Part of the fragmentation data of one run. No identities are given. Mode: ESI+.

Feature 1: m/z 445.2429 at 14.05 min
445.2420 = 1000
443.3394 = 227
80.9459 = 202
443.2967 = 185
216.9120 = 162
399.2380 = 143
132.9892 = 95
403.1996 = 76
90.9758 = 65
136.0521 = 65
206.8983 = 59
387.2507 = 59
241.1474 = 57
286.9037 = 55
342.7758 = 55
150.9280 = 53
425.2311 = 53
123.0461 = 51
277.9139 = 51
149.0186 = 50
177.1113 = 46
184.9851 = 46
235.0508 = 42
208.8891 = 40
135.0033 = 38
275.0557 = 38
306.8629 = 38
343.7813 = 38
385.2426 = 38
138.9783 = 36
403.1682 = 36
226.9476 = 34
400.2436 = 34
403.3073 = 34
280.9153 = 32
411.0023 = 32

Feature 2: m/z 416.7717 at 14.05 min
80.9467 = 1000
415.2385 = 347
190.9006 = 270
90.9741 = 194
82.9439 = 157
226.9525 = 129
132.9894 = 121
302.7956 = 105
414.2621 = 105
98.9583 = 93
115.9676 = 93
186.9725 = 93
191.8982 = 93
236.9308 = 89
107.9647 = 85
208.9051 = 77
314.2021 = 77
321.1396 = 77
135.0042 = 73
278.8048 = 73
374.1918 = 73
414.3296 = 73
250.8577 = 69
269.1172 = 69
347.9983 = 60
414.2315 = 52
388.9474 = 48

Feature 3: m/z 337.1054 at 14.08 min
337.1082 = 1000
107.9675 = 211
335.2182 = 204
205.0131 = 118
295.1512 = 114
156.0659 = 111
319.2860 = 111
190.8953 = 93
223.0907 = 90
82.9438 = 86
242.8481 = 86
198.8578 = 83
289.1830 = 83
109.1031 = 80
216.9205 = 80
221.1196 = 76
335.1251 = 59
135.0007 = 55
271.1271 = 55
295.1104 = 55
321.2730 = 55
193.0853 = 48
222.9824 = 48
319.2498 = 45
321.3855 = 42

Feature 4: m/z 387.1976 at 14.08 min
387.1977 = 1000
385.2597 = 505
385.2935 = 257
216.9233 = 197
80.9475 = 155
385.1742 = 64
184.8882 = 54
120.9871 = 51
327.0305 = 49
349.0008 = 49
379.8999 = 49
90.9800 = 48
360.7796 = 48
371.9988 = 48
250.1395 = 46
135.0014 = 43
218.9043 = 38
318.8691 = 38
349.2605 = 36
87.0238 = 35
200.8634 = 35
320.8578 = 35
134.0194 = 31
190.8982 = 31
216.8623 = 28
352.8083 = 28
330.9928 = 23
341.1768 = 23
342.7617 = 20

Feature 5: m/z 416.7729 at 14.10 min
80.9469 = 1000
415.2365 = 250
348.3461 = 172
90.9755 = 168
132.9818 = 151
258.9648 = 151
107.9655 = 147
265.1825 = 129
182.1234 = 125
198.8692 = 125
414.3049 = 125
248.1004 = 116
258.9398 = 116
185.8732 = 112
90.9528 = 108
274.0338 = 103
162.9975 = 99
300.9672 = 99
242.8359 = 95
173.0524 = 86
249.0645 = 86
249.8610 = 86
307.0736 = 86
350.9276 = 86
369.2309 = 86
415.1896 = 86
262.9874 = 82
190.8994 = 78
320.7741 = 78
236.9278 = 73
342.8716 = 73
299.1208 = 69
82.9425 = 65
359.0281 = 60
395.0059 = 56
395.0344 = 47

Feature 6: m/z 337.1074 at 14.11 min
337.1030 = 1000
161.1368 = 153
211.2048 = 140
221.1541 = 127
169.0100 = 122
293.1339 = 122
90.9742 = 118
80.9469 = 100
140.0683 = 100
167.9226 = 96
279.1556 = 96
270.9752 = 92
335.2368 = 92
211.0341 = 87
268.9974 = 87
82.9458 = 83
135.0001 = 79
277.1348 = 79
107.9909 = 74
252.8727 = 65
299.1071 = 65
321.1617 = 52

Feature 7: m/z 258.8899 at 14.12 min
90.9767 = 1000
80.9516 = 148
256.9009 = 101
136.0793 = 98
173.9377 = 91
257.0971 = 91
96.0901 = 88
240.2315 = 85
235.0787 = 73
253.9074 = 66
257.2499 = 57
236.8975 = 50
251.9162 = 47

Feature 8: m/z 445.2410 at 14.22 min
445.2400 = 1000
443.3453 = 124
443.3098 = 116
399.2374 = 95
80.9473 = 63
216.9251 = 63
141.1432 = 58
341.1906 = 55
135.9719 = 52
357.0356 = 50
163.0001 = 49
353.1819 = 49
226.9538 = 47
242.8388 = 47
135.0068 = 46
359.7087 = 46
282.7826 = 44
401.2428 = 43
151.9379 = 41
389.1735 = 37
266.9861 = 34
107.9647 = 32
218.9140 = 32
244.8446 = 32
417.2518 = 32
245.2320 = 31
325.0219 = 31
377.1993 = 31
425.2961 = 31
429.0684 = 31
148.9312 = 29
330.8195 = 29
308.8602 = 28
140.0437 = 24
314.0793 = 24
400.2376 = 24

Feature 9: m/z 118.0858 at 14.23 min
118.0857 = 1000
116.9717 = 356
117.9802 = 206
118.1255 = 109
117.0732 = 90
117.0634 = 71
117.9613 = 52

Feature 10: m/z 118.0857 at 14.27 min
118.0856 = 1000
94.9438 = 75

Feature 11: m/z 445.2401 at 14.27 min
445.2409 = 1000
443.3072 = 141
80.9490 = 65
443.2589 = 56
355.1624 = 37
414.2683 = 37
216.9208 = 36
399.2117 = 32
391.2169 = 30
443.0150 = 30
329.9950 = 29
183.0655 = 26
299.9342 = 26
302.8127 = 26
366.9736 = 26
376.9362 = 26
401.9987 = 26
443.4456 = 26
90.9666 = 25
190.0413 = 25
353.6761 = 25
390.7177 = 25
399.2373 = 25
160.0380 = 24
217.0597 = 24
250.9084 = 24
272.9731 = 24
396.9720 = 24
280.8147 = 23
179.0861 = 22
228.9174 = 22
289.0062 = 22
147.0063 = 20
274.8753 = 20
422.9841 = 19
341.1934 = 18

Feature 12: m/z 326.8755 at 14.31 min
90.9758 = 1000
158.9633 = 823
279.9062 = 426
263.8993 = 274
325.2725 = 215
261.8952 = 198
260.9492 = 173
190.9037 = 165
80.9468 = 127
113.8577 = 127
220.8648 = 127
235.8916 = 122
135.0061 = 118
261.9244 = 118
172.9884 = 114
267.2558 = 114
219.9043 = 110
127.9755 = 105
233.9014 = 105
238.8739 = 101
222.8667 = 93
228.8947 = 93
265.8809 = 93
210.8914 = 89
283.1313 = 89
240.8876 = 80
261.9673 = 80
199.9203 = 76
214.2504 = 76
221.7505 = 72
257.0489 = 72
284.9456 = 72
325.1638 = 72
188.9735 = 59
251.9053 = 55

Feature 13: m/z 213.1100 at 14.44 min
213.1095 = 1000
130.0855 = 695
83.0868 = 177
156.1314 = 121
106.0631 = 104
97.1028 = 100
151.9384 = 96
172.0947 = 88
209.7793 = 76

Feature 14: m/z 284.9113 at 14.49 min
216.9225 = 1000
242.2858 = 591
80.9473 = 373
279.9083 = 280
283.1574 = 196
263.8847 = 178
82.9443 = 160
212.8794 = 156
218.9178 = 151
216.8812 = 147
259.8986 = 129
147.0027 = 120
158.9659 = 120
197.1042 = 120
233.9016 = 116
245.8676 = 116
256.8919 = 107
90.9772 = 98
170.0280 = 93
261.8796 = 93
228.8972 = 89
277.9114 = 89
281.9364 = 89
250.9118 = 84
256.8184 = 84
282.8993 = 84
283.1237 = 84
148.9538 = 80
226.9503 = 76
283.2890 = 76
216.8184 = 71
217.0645 = 71
227.0099 = 67
268.0540 = 58
244.9052 = 53
256.3133 = 49

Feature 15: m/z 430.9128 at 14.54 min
226.9511 = 1000
429.2843 = 459
158.9673 = 305
90.9764 = 176
135.0038 = 101
391.8470 = 77
429.3354 = 64
96.9214 = 62
226.9900 = 62
361.7968 = 62
119.0003 = 59
294.9499 = 57
103.0128 = 55
80.9471 = 51
261.0500 = 48
428.3081 = 48
206.8889 = 46
232.1116 = 46
313.2768 = 46
417.7880 = 46
176.9572 = 44
184.0038 = 44
242.7700 = 44
288.9516 = 44
301.0047 = 42
362.9330 = 42
184.8871 = 40
192.9516 = 40
227.9557 = 40
248.9895 = 40
262.9452 = 40
296.9971 = 40
383.2351 = 40
397.0345 = 40
428.2849 = 40
362.1697 = 37

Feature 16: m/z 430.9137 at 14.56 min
226.9503 = 1000
429.2833 = 399
158.9634 = 297
90.9770 = 178
428.3033 = 173
429.3260 = 145
428.2244 = 77
391.1791 = 72
390.3860 = 68
362.9276 = 65
80.9391 = 58
135.0032 = 56
234.8983 = 54
384.7497 = 54
388.3576 = 54
142.9807 = 51
237.9958 = 49
297.9985 = 49
384.0488 = 47
140.9846 = 44
164.0073 = 42
312.9265 = 42
397.0581 = 42
294.9435 = 40
342.7786 = 40
186.8766 = 37
304.9816 = 37
367.8733 = 37
391.3252 = 33
196.8700 = 28
264.8423 = 28
266.8549 = 28
331.3012 = 28

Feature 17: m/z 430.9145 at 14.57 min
226.9524 = 1000
429.2823 = 281
90.9742 = 234
158.9645 = 234
428.3076 = 173
362.9318 = 152
216.9229 = 146
158.9386 = 92
411.6780 = 86
184.8876 = 77
364.8891 = 66
428.2609 = 66
172.9761 = 53
228.9641 = 53
390.8295 = 51
252.8809 = 49
302.8016 = 47
319.0526 = 47
342.7318 = 47
429.1848 = 45
296.2471 = 43
384.2115 = 43
82.9446 = 41
121.0163 = 39
135.0061 = 39
218.9142 = 39
222.8355 = 39
260.8944 = 39
304.9702 = 39
314.8782 = 39
346.0526 = 39
400.2574 = 38
133.9713 = 36
196.8652 = 36
318.8694 = 36
281.2043 = 34

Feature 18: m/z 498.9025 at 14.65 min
226.9540 = 1000
362.9242 = 331
90.9750 = 318
158.9644 = 302
430.9286 = 190
226.9217 = 182
252.8829 = 182
99.0882 = 169
426.9437 = 136
159.9766 = 132
183.0245 = 124
240.8961 = 116
282.8871 = 112
294.9317 = 107
147.8801 = 103
296.8557 = 103
189.0084 = 99
434.7544 = 99
320.8662 = 95
334.7845 = 91
461.0179 = 91
352.8723 = 83
469.8075 = 83
454.8149 = 78
410.7764 = 74
366.8264 = 70
454.1013 = 70
432.8396 = 66
298.8426 = 62
422.7827 = 58
364.8735 = 54
365.4245 = 50
366.4142 = 45

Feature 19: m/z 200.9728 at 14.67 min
200.9738 = 1000
155.9769 = 537
135.9921 = 230
159.9429 = 152
197.9542 = 141
117.9758 = 122
156.9786 = 111
177.9555 = 111
180.0395 = 104
135.9333 = 96
119.9597 = 81
175.9599 = 81
178.9636 = 81
196.9621 = 81
197.9882 = 81
114.9475 = 78
133.9705 = 78
131.9452 = 74
132.9565 = 74
176.9750 = 74
184.1390 = 74
176.0059 = 59

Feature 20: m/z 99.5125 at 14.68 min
97.0095 = 1000
88.0039 = 360
98.0080 = 159
87.0052 = 109
96.0094 = 73
89.0025 = 70
78.9975 = 38
79.9944 = 23
89.0602 = 21

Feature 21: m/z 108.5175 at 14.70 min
98.0133 = 1000
87.0038 = 555
96.0093 = 402
86.0071 = 160
95.0129 = 136
97.0101 = 130
105.0146 = 100
99.9514 = 91
88.0022 = 76
95.0298 = 54
90.9479 = 50
82.0956 = 46
106.0159 = 40
99.0104 = 39
93.8854 = 32
86.0262 = 31
104.0125 = 30
100.0184 = 29
88.0224 = 26
90.9888 = 26
98.9482 = 24

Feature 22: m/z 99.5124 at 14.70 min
97.0097 = 1000
87.0047 = 250
96.0090 = 227
88.0045 = 223
98.0067 = 148
92.9470 = 49
89.0028 = 46
90.9481 = 32

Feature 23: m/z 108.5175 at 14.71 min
87.0039 = 1000
96.0086 = 634
98.0130 = 550
105.0137 = 168
86.0069 = 160
95.0106 = 128
97.0109 = 78
99.0149 = 65
101.9241 = 62
90.9474 = 49
100.0127 = 44
101.0121 = 41
106.0139 = 41
88.0219 = 40
104.0163 = 39
77.9999 = 36
89.9515 = 31
89.0110 = 30
98.9551 = 30

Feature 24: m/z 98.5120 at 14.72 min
87.0042 = 1000
96.0101 = 826
97.0096 = 502
88.0054 = 137
95.0088 = 137
86.0069 = 100
90.9483 = 54
78.9983 = 53
96.8760 = 40
77.0011 = 37
93.0075 = 28
88.9529 = 24

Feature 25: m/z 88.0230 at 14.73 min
86.0058 = 1000
86.0589 = 396
79.9934 = 351
88.0236 = 243
78.0022 = 198

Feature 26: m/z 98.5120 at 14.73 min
96.0090 = 1000
87.0046 = 732
97.0095 = 217
88.0051 = 114
95.0124 = 38
77.9991 = 37
90.9476 = 29
86.0065 = 27
87.0697 = 24
88.0267 = 23
88.9525 = 23
87.1013 = 22

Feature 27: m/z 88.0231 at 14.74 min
86.0073 = 1000
77.0034 = 379
82.9987 = 181
84.9529 = 141

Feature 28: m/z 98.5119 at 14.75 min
96.0090 = 1000
87.0039 = 939
97.0099 = 156
90.9477 = 63
86.0065 = 61
95.0115 = 55
88.0038 = 46
78.0012 = 24

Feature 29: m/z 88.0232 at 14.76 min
86.0070 = 1000
77.0054 = 101
78.0005 = 90

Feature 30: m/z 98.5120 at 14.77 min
96.0094 = 1000
87.0038 = 832
97.0090 = 56
86.0077 = 49
95.0105 = 48
90.9461 = 47
77.9983 = 36

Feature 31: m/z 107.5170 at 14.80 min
86.0060 = 1000
95.0105 = 853
93.0204 = 529
104.0204 = 382
97.9266 = 309
90.9024 = 294
82.0022 = 279
94.9896 = 272
85.0097 = 257
94.0100 = 206
97.9528 = 198
87.0027 = 191
96.0087 = 184
87.1198 = 177
84.9573 = 118

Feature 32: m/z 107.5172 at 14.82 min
86.0050 = 1000
95.0109 = 946
87.0042 = 826
88.9547 = 288
97.9518 = 212
77.0008 = 120
90.9472 = 114
96.9906 = 98
96.0050 = 71

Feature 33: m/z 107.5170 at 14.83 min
86.0053 = 1000
95.0122 = 557
96.0102 = 374
97.9540 = 325
87.0043 = 271
93.0200 = 266
98.0152 = 172
94.9966 = 167
90.9510 = 128
88.9592 = 118
89.9593 = 74

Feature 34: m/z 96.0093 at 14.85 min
96.0099 = 1000
87.0048 = 556
93.0180 = 283
86.9649 = 86

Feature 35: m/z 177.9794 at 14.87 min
162.9732 = 1000
158.9629 = 800
146.9614 = 705
155.9737 = 642
114.8501 = 579
160.0974 = 516
177.9810 = 505
153.9550 = 463
132.0153 = 442
153.9834 = 442
149.9861 = 389
159.9703 = 379
162.9931 = 337
165.9751 = 326
135.9281 = 305
167.9939 = 305
128.9575 = 284
115.9737 = 274
119.0435 = 274
151.9798 = 274
133.9898 = 263
116.9788 = 253
120.0869 = 253
130.9549 = 232
142.9688 = 221
135.9448 = 211
108.9601 = 190
109.9666 = 190
117.9336 = 190
159.9437 = 179
141.8841 = 168
165.9437 = 168
128.9422 = 158

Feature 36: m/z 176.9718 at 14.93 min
176.9726 = 1000
158.9627 = 485
153.9542 = 388
114.9708 = 365
162.9737 = 276
146.9645 = 184
84.9588 = 120
135.9444 = 115
141.9625 = 101
165.9682 = 94
119.0450 = 92
154.1931 = 83
84.9439 = 76
161.9892 = 71
98.9880 = 69
128.9490 = 69
88.9574 = 62
115.9553 = 62
131.0014 = 62
149.0056 = 62
158.0069 = 62
149.9483 = 60
157.9833 = 60
157.0009 = 57
166.0095 = 53
144.0370 = 46
154.9988 = 46
159.9633 = 46
167.0270 = 46
135.9265 = 44
150.9667 = 44
163.9428 = 41

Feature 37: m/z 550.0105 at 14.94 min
526.9957 = 1000
527.4945 = 354
133.9702 = 322
527.9926 = 158
537.0023 = 148
115.9581 = 116
526.4962 = 81
538.5018 = 79
525.9953 = 75
539.5082 = 72
151.9811 = 61
528.9908 = 53
95.0122 = 50
321.9317 = 46
245.9365 = 45
526.8901 = 45
431.9429 = 44
545.9586 = 44
537.5038 = 42
519.5244 = 37
166.9462 = 36
256.9598 = 34
539.0003 = 34
116.9634 = 31
453.9406 = 31
538.0016 = 30
540.4937 = 29
510.9934 = 28
250.9163 = 27
534.3202 = 26
317.9380 = 26
440.9758 = 25
484.6573 = 24
485.7738 = 24
185.9446 = 24
134.9698 = 23

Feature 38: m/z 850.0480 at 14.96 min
807.9943 = 1000
850.0443 = 824
675.9822 = 452
809.0075 = 242
563.9652 = 201
451.9588 = 180
543.9583 = 173
173.9929 = 111
319.9338 = 98
245.9354 = 96
411.9413 = 94
339.9386 = 93
693.9960 = 86
154.9956 = 80
175.9875 = 78
564.9540 = 71
695.9872 = 69
276.9672 = 64
348.9836 = 64
318.9249 = 63
635.9745 = 60
359.9446 = 59
677.9893 = 59
807.9152 = 59
523.9473 = 58
676.9991 = 58
299.9290 = 57
656.9792 = 54
431.9542 = 51
185.9460 = 50
256.9707 = 50
267.0087 = 49
460.9617 = 49
583.9784 = 49
236.9620 = 48
317.9359 = 48

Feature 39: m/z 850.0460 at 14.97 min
808.0015 = 1000
850.0466 = 928
675.9826 = 349
809.0110 = 183
319.9346 = 156
543.9692 = 142
655.9745 = 138
451.9536 = 101
245.9362 = 96
563.9799 = 90
175.9884 = 72
431.9440 = 69
807.9184 = 63
807.8560 = 62
583.9736 = 57
635.9709 = 55
299.9337 = 49
676.9901 = 47
254.9702 = 45
339.9416 = 45
391.9327 = 45
693.9968 = 42
408.9991 = 37
771.6242 = 35
480.0223 = 34
564.9587 = 34
92.0322 = 33
128.1451 = 33
216.9521 = 33
230.9262 = 33
335.9956 = 33
337.9549 = 33
359.9532 = 33
590.4883 = 33
451.9091 = 32
501.0023 = 31

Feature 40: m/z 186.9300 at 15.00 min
181.9516 = 1000
119.9501 = 666
128.9512 = 640
163.9380 = 604
153.9574 = 484
90.9480 = 462
117.9796 = 433
146.9631 = 396
145.9288 = 367
118.9429 = 313
114.9719 = 273
105.9317 = 269
135.9469 = 251
91.9557 = 233
131.9755 = 233
136.9536 = 229
74.9512 = 215
101.9400 = 185
123.9422 = 153
159.9702 = 153
151.9617 = 142
113.9661 = 135
135.9731 = 127
129.9443 = 124
116.9700 = 120
118.9878 = 120
163.9080 = 116
179.9541 = 116
80.9441 = 113
115.9792 = 105
149.9858 = 102
164.9372 = 98
118.9612 = 91
119.9884 = 91
141.9591 = 91
115.9615 = 87

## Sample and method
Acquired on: maXis
Run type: blank
Title: CalTech murine model autism study
